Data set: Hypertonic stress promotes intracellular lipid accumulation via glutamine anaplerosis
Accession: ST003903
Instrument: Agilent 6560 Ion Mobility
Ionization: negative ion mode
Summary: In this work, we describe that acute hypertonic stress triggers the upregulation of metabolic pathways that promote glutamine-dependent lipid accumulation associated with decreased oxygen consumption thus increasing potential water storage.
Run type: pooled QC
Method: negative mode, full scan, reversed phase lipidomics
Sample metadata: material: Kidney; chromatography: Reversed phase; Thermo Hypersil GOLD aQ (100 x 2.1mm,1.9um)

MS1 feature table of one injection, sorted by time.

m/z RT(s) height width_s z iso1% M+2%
235.000 1259 9.6e3 117 - - -
205.006 1259 8.2e3 32 - - -
327.001 1260 1.4e4 86 - - -
355.014 1261 2.1e4 449 - - -
661.036 1261 1.6e4 446 - - -
403.014 1261 1.3e4 8 - - -
347.008 1261 1.2e4 171 - - -
261.000 1261 9.2e3 12 - - -
231.004 1262 1.0e4 5 - - -
315.004 1263 1.3e4 21 - - -
218.996 1263 1.2e4 12 - - -
274.999 1266 1.5e4 237 - - -
238.995 1266 8.0e3 13 - - -
1199.083 1267 8.1e3 71 - - -
441.013 1268 1.3e4 19 - - -
497.022 1269 1.7e4 446 - - -
289.007 1269 1.6e4 110 - - -
489.020 1269 1.4e4 313 - - -
273.010 1270 1.5e4 70 - - -
753.045 1270 1.4e4 449 - - -
231.004 1270 1.2e4 8 - - -
260.998 1270 9.8e3 48 - - -
337.008 1271 1.3e4 32 - - -
299.150 1271 8.6e3 53 - - -
253.009 1271 8.5e3 31 - - -
369.004 1272 1.8e4 101 - - -
349.006 1273 1.5e4 193 - - -
257.175 1273 9.2e3 35 - - -
379.010 1275 1.4e4 192 - - -
222.999 1275 1.0e4 121 - - -
479.021 1276 1.4e4 135 - - -
553.026 1276 1.3e4 448 - - -
266.999 1276 1.1e4 19 - - -
255.006 1276 9.3e3 11 - - -
264.996 1277 1.3e4 20 - - -
521.023 1277 1.3e4 444 - - -
925.059 1277 1.2e4 438 - - -
481.019 1278 1.5e4 175 - - -
503.020 1278 1.4e4 108 - - -
230.997 1278 1.1e4 6 - - -
